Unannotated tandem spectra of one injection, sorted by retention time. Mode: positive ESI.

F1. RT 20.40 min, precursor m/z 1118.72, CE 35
893.57/100%
779.43/40%

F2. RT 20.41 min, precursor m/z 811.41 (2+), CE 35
736.59/100%
680.04/44%
737.45/18%
1164.49/16%
788.54/14%
722.66/13%
1165.57/12%
680.95/10%
787.80/10%
666.53/8%
793.20/7%
665.76/6%
1221.55/6%
801.71/6%
1222.56/6%
1065.57/6%

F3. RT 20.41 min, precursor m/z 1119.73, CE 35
785.06/100%
961.77/92%
611.12/58%
1087.58/48%
942.80/35%
962.82/32%
1097.72/22%
1075.95/15%
956.67/9%
889.25/8%

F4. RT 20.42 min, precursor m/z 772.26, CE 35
721.74/100%
750.74/84%
712.86/41%
409.05/30%
756.52/29%
368.88/28%
736.26/26%
746.11/22%
560.46/22%
336.28/21%
375.34/17%
610.27/16%
553.36/14%
527.87/14%
257.11/12%
607.06/11%
519.24/9%
335.19/6%
592.86/5%
376.99/5%

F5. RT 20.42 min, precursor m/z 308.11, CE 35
130.12/100%
280.02/36%
244.04/28%
265.94/15%
202.00/11%
245.15/4%

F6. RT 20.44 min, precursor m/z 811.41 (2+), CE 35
736.70/100%
680.46/45%
737.48/30%
788.44/21%
679.79/21%
1165.48/17%
666.13/13%
1164.43/12%
723.22/10%
1222.58/7%
1066.52/7%
801.79/7%
1065.48/6%
1221.59/6%
995.55/6%
793.85/5%
722.52/5%
1166.69/5%
727.70/5%

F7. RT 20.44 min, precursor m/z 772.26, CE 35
508.27/100%
753.91/99%
626.35/73%
265.18/58%
610.11/58%
732.59/51%
557.37/48%
336.25/43%
465.18/41%
704.99/40%
591.60/40%
743.79/40%
388.17/38%
559.49/32%
692.12/32%
722.71/30%
698.59/29%
736.09/27%
696.70/23%
531.10/19%
754.51/17%
715.34/15%

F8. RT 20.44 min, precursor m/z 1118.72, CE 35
793.11/100%
1016.93/49%
955.83/38%
1051.78/31%
823.31/25%
1100.54/17%
555.61/15%

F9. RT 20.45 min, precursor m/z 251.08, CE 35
130.15/100%
86.21/7%
233.14/7%
117.01/6%
210.05/5%
235.08/5%
205.06/4%

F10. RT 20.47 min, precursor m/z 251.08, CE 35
130.08/100%

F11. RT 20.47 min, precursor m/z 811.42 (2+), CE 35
737.00/100%
680.52/52%
736.31/28%
788.31/17%
679.82/16%
666.17/15%
1165.60/15%
723.14/15%
1164.60/11%
793.35/10%
1222.51/9%
1066.45/7%
728.18/7%
789.02/7%
737.87/6%
1065.47/6%
794.27/6%
1221.56/5%
1166.74/4%

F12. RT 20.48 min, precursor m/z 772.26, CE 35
701.41/100%
369.20/96%
758.11/58%
559.35/56%
250.33/55%
666.49/46%
600.65/31%
574.31/30%
345.15/25%
724.45/25%
741.55/24%
520.42/23%
739.61/20%
686.40/18%
435.85/15%
275.48/15%
558.24/14%
688.94/13%
551.94/9%
644.31/8%
755.45/8%
310.20/6%

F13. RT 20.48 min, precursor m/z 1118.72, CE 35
905.46/100%
894.23/49%
1061.40/48%
1057.65/47%
938.06/23%
488.62/21%

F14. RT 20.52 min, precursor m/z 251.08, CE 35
130.06/100%

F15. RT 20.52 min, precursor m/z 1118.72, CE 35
1100.06/100%
953.07/89%
1064.54/59%
1077.48/51%
1100.67/41%
1002.13/39%
852.68/33%

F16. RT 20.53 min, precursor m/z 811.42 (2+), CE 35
736.58/100%
680.11/50%
788.05/17%
737.45/16%
1164.48/16%
666.08/13%
722.61/12%
1165.53/11%
1065.48/8%
1221.55/8%
793.56/8%
681.03/7%
801.70/6%
788.88/5%
994.42/5%
1066.54/5%
1222.55/5%
727.64/4%

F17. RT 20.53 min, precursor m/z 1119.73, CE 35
957.04/100%
537.12/83%
896.82/75%
463.87/57%
1053.50/57%
751.18/42%
1047.79/41%
1100.99/40%
1028.96/37%
818.15/18%
485.33/18%
669.21/12%
983.21/7%

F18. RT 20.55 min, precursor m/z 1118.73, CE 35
896.76/100%
1043.61/53%
534.23/45%
880.90/44%
342.05/26%
819.95/22%
1075.68/21%
886.06/20%
616.11/17%
1072.53/15%
807.60/14%

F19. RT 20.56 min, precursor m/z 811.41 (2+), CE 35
736.64/100%
680.14/44%
737.46/25%
788.19/20%
1165.55/15%
666.12/13%
722.67/13%
1164.53/12%
680.98/11%
793.18/7%
1222.53/7%
794.02/6%
727.81/6%
1065.41/5%
1066.51/5%
789.06/5%
802.14/4%
723.60/4%
728.52/4%
1166.56/4%

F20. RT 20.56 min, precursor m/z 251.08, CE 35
234.94/100%
232.99/41%
175.23/22%
86.24/21%
209.88/19%
205.09/19%
208.92/17%
130.21/15%
227.68/15%
222.88/13%
195.56/7%
219.23/7%
251.10/5%
236.51/5%
174.34/5%
190.26/5%
161.14/5%
117.02/5%
225.12/5%
184.11/4%

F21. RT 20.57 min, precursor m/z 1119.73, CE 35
1063.92/100%
1103.88/33%
906.44/28%
1041.06/21%
992.09/17%
1024.10/16%
535.21/6%
842.28/4%
680.47/4%

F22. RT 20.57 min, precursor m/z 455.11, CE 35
326.06/100%
309.07/32%
380.06/13%
292.21/9%
179.18/9%
308.23/4%
221.04/4%
206.09/4%

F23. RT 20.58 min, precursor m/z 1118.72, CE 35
1075.77/100%
1005.47/93%
904.39/79%
667.12/75%
1060.69/72%
552.41/52%
846.35/51%
803.29/46%
389.12/43%
641.83/22%

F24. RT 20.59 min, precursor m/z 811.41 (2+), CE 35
737.01/100%
680.14/50%
736.32/27%
788.24/21%
680.87/17%
1165.56/17%
1164.58/14%
666.14/13%
722.76/12%
1066.51/8%
1222.65/7%
793.25/6%
794.02/6%
728.07/6%
738.06/6%
995.49/5%
1221.57/5%
802.14/5%
789.09/5%
1065.45/4%
1223.51/4%
1166.60/4%

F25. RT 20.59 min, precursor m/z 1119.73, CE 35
668.43/100%
803.41/63%
1091.71/61%
894.90/44%
1063.49/40%
1019.41/20%

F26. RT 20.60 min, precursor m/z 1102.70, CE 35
665.28/100%
666.31/83%
1084.61/32%
485.31/27%
1044.39/26%
647.31/26%
648.40/23%
486.19/21%
1083.72/15%
892.30/14%
607.16/12%
1043.43/8%
608.28/7%
487.24/7%
339.32/7%
971.49/7%
989.44/6%
893.48/6%
504.28/5%
988.33/5%
891.32/4%

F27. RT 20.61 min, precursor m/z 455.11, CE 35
326.01/100%
309.17/32%
380.05/13%
292.03/9%
179.14/8%
250.93/6%
308.20/5%
221.05/4%

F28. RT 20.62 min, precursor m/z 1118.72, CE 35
1081.33/100%
1091.80/62%
1095.84/34%
824.16/26%
1044.82/23%
1108.52/23%
1082.76/16%
970.35/10%
872.56/6%

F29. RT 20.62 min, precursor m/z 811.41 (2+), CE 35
736.74/100%
680.05/42%
788.58/12%
1164.54/12%
1165.56/12%
680.99/10%
723.07/8%
1065.52/8%
666.53/7%
722.36/7%
793.15/7%
1222.58/6%
787.78/6%
801.77/6%
665.80/5%
1221.51/5%
1066.48/5%
793.97/5%

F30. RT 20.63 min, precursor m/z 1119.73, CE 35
1062.01/100%
1010.66/31%
424.87/24%
396.41/23%
907.85/21%
691.97/16%
935.46/15%
1101.47/15%
641.40/13%
1061.37/12%
1047.95/11%
727.40/11%
635.27/10%
759.21/10%

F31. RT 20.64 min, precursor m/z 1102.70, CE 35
666.32/100%
665.27/92%
1084.60/44%
648.30/34%
1044.51/28%
647.27/27%
486.34/22%
485.31/20%
892.42/12%
607.37/10%
989.47/8%
1083.67/8%
893.35/8%
608.43/8%
339.25/7%
971.51/6%
504.36/6%
1043.66/6%
875.54/5%
891.56/5%
505.47/5%

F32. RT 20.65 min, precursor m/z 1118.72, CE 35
535.86/100%
877.42/38%
579.71/35%
666.31/32%
973.98/32%
475.34/27%
1100.72/21%
757.59/17%
1056.71/12%

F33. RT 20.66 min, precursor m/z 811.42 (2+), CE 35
736.63/100%
680.18/48%
737.50/28%
788.56/16%
1164.51/14%
1165.52/12%
666.60/9%
723.12/9%
681.05/8%
793.26/8%
665.88/7%
1065.50/7%
787.87/6%
1222.56/6%
1166.56/5%
794.05/5%
1221.57/4%

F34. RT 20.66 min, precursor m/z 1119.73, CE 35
944.40/100%
491.52/94%
921.39/81%
1085.37/65%
962.63/58%
1063.61/55%
1088.66/55%
740.15/49%
918.86/44%
949.00/44%
912.29/42%
402.44/38%
1007.19/19%
681.36/18%
927.15/11%

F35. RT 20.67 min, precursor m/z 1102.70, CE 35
666.37/100%
665.26/91%
1084.63/39%
485.29/28%
1083.93/25%
1044.41/24%
647.23/23%
648.29/22%
486.28/18%
892.44/11%
607.22/11%
608.24/10%
339.30/10%
893.38/10%
971.55/7%
1043.57/7%
487.24/7%
891.57/7%
1074.57/6%
504.22/5%
372.15/5%
989.45/4%

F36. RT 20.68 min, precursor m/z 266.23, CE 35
237.98/100%
249.02/86%
247.98/66%
202.11/59%
251.02/53%
250.16/16%
230.17/12%
203.99/11%
165.95/10%
174.00/7%
239.16/6%
222.80/5%
137.40/5%
235.96/5%
225.03/5%
193.36/4%
166.92/4%
220.08/4%

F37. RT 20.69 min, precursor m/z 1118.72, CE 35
1088.08/100%
856.71/27%
554.34/11%

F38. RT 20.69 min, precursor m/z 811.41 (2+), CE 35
736.65/100%
680.11/54%
737.38/21%
788.16/19%
666.10/15%
1164.56/13%
722.75/12%
1165.58/11%
680.99/10%
793.59/8%
789.02/7%
1066.37/6%
1065.42/6%
727.74/5%
1221.64/5%
801.92/5%
1222.50/5%

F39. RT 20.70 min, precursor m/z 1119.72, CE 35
1044.43/100%
1092.89/60%
1101.12/25%

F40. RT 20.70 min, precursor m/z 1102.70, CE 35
665.23/100%
666.29/54%
1084.55/30%
647.31/29%
485.26/22%
1083.62/21%
1044.43/18%
486.24/18%
648.35/17%
1043.37/9%
607.34/9%
892.41/9%
339.27/8%
971.33/7%
891.37/6%
746.36/5%
504.28/5%
608.33/5%
1074.58/4%

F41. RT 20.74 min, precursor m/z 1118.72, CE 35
956.42/100%
833.39/59%
1100.97/58%
1095.83/44%
1053.62/24%
527.44/21%
1041.06/13%

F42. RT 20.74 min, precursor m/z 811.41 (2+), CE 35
737.03/100%
736.30/69%
680.12/66%
788.16/23%
1164.56/22%
1165.59/17%
681.03/16%
666.52/14%
789.08/10%
723.17/10%
1065.47/9%
801.65/8%
722.51/8%
1066.50/8%
1221.52/7%
665.83/7%
1222.54/7%
793.58/6%
737.92/5%
994.43/5%
794.22/5%
792.93/5%

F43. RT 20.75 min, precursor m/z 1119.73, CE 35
1097.00/100%
999.14/59%
1100.64/58%
1089.82/50%
835.45/40%
1070.30/36%
381.11/19%
856.22/18%
869.79/17%
319.27/17%
1043.89/14%
956.36/12%
752.84/12%
1091.68/11%
759.61/10%
1010.70/8%

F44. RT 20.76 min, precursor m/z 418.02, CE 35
339.05/100%
289.03/14%

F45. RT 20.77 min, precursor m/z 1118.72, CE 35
956.78/100%
1100.25/90%
843.66/88%
893.98/78%
833.07/77%
751.06/43%
1016.34/15%
680.03/15%
1100.86/14%
736.12/13%

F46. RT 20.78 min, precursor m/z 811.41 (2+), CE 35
737.22/100%
736.48/69%
680.16/64%
1165.56/23%
788.30/20%
681.08/20%
666.24/19%
1164.49/15%
722.77/13%
794.08/10%
1065.55/10%
1066.55/10%
1222.56/9%
1166.63/8%
723.47/7%
1221.61/7%
789.13/7%
793.25/6%
994.42/6%
727.72/6%
995.41/5%
666.97/5%

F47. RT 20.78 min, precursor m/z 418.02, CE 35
339.00/100%
288.98/14%

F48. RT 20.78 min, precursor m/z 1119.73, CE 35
1084.97/100%
932.50/91%
1017.03/88%
913.72/57%
683.48/50%
1053.96/44%
1104.37/24%
1087.08/18%
504.47/14%

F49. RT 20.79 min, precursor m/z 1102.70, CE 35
665.27/100%
666.28/59%
1084.55/33%
647.26/29%
485.30/25%
1083.58/18%
1044.44/18%
648.25/17%
486.35/15%
1043.39/13%
892.32/12%
607.28/11%
339.26/8%
970.39/7%
893.40/6%
608.39/6%
971.33/6%
1074.55/5%
891.32/5%
372.33/4%
504.28/4%
834.69/4%

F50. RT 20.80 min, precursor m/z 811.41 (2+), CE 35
736.63/100%
680.16/44%
737.50/22%
788.12/15%
1165.58/15%
666.16/13%
1164.57/12%
722.76/12%
681.01/9%
1221.55/7%
1066.48/6%
1222.61/5%
1065.53/5%
994.39/5%
793.02/5%

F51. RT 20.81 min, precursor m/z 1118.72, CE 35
1102.40/100%
1065.27/59%
953.15/47%
841.84/45%
956.29/37%
906.73/29%
812.26/19%
721.10/11%
877.08/10%
610.09/8%
1100.79/7%
476.97/5%

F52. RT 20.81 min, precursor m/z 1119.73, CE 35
724.76/100%
1097.23/97%
1061.63/91%
938.74/91%
937.34/80%
1055.86/75%
1088.53/65%
646.57/56%
835.19/43%
651.39/33%
600.29/24%

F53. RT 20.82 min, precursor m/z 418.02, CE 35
339.05/100%
288.90/12%

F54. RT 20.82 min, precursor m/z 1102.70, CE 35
666.27/100%
665.29/71%
1084.56/44%
648.34/30%
486.21/28%
1044.42/26%
647.23/25%
485.24/17%
892.37/9%
339.18/8%
893.34/8%
971.54/7%
607.37/7%
1083.75/7%
608.36/7%
989.39/7%
1074.33/7%
487.24/6%
504.30/5%
860.34/5%

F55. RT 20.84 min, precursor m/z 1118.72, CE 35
1102.62/100%
955.22/60%
1021.72/17%
1100.24/14%
894.40/9%

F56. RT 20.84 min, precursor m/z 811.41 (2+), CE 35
736.67/100%
680.10/50%
737.40/23%
788.15/17%
1164.47/14%
1165.50/13%
722.72/11%
666.44/11%
680.98/11%
1222.61/8%
1065.42/7%
1066.47/7%
788.95/6%
665.72/5%
728.02/5%
723.47/5%
793.28/5%
1221.52/4%
1166.54/4%

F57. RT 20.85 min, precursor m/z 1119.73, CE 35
785.44/100%
1101.28/74%
600.84/74%
1090.89/71%
1097.22/65%
566.22/55%
1090.18/41%
1041.74/40%
669.34/35%
590.25/33%
895.31/21%
602.41/11%

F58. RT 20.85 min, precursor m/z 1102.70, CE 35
666.34/100%
665.27/96%
1084.64/55%
648.34/35%
647.32/31%
1044.42/31%
485.25/21%
486.31/19%
608.38/12%
607.45/10%
893.29/9%
892.40/9%
971.53/8%
1074.54/8%
1083.50/6%
746.34/6%
1043.24/6%
339.29/5%
599.41/5%
504.18/5%
487.30/5%
745.27/4%

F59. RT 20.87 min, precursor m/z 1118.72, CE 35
957.41/100%
1074.21/74%
833.43/51%
687.41/45%
1070.00/38%
530.30/31%
682.57/16%
968.54/16%
663.36/12%

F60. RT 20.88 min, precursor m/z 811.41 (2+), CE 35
736.66/100%
680.14/53%
737.46/22%
722.82/18%
788.52/17%
1164.54/14%
1165.55/14%
666.12/12%
680.92/11%
787.91/7%
1065.51/7%
793.92/6%
1222.62/6%
793.13/6%
1221.61/5%
1066.44/5%
1166.53/4%

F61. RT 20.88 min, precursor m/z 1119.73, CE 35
1065.57/100%
756.59/59%
765.63/45%
1030.60/38%
838.08/38%
1084.13/36%
963.58/36%
1104.95/23%
897.86/19%
751.30/15%
1008.72/13%

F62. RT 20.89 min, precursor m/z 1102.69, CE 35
666.31/100%
665.25/87%
1084.59/44%
648.39/30%
647.28/24%
1044.51/24%
485.39/23%
486.27/23%
892.36/14%
1083.80/14%
971.51/12%
1043.53/11%
608.28/11%
893.31/11%
989.44/8%
391.29/7%
504.28/7%
339.27/7%
487.16/7%
607.33/5%
891.34/4%
514.17/4%

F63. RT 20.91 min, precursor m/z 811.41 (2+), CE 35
736.60/100%
680.51/32%
679.83/27%
737.46/22%
1164.51/18%
788.60/17%
666.20/16%
1165.57/16%
787.84/8%
722.51/8%
723.17/7%
1065.49/7%
1221.63/7%
793.22/7%
1222.65/6%
794.08/5%
727.65/5%
801.66/4%
1066.48/4%
667.07/4%

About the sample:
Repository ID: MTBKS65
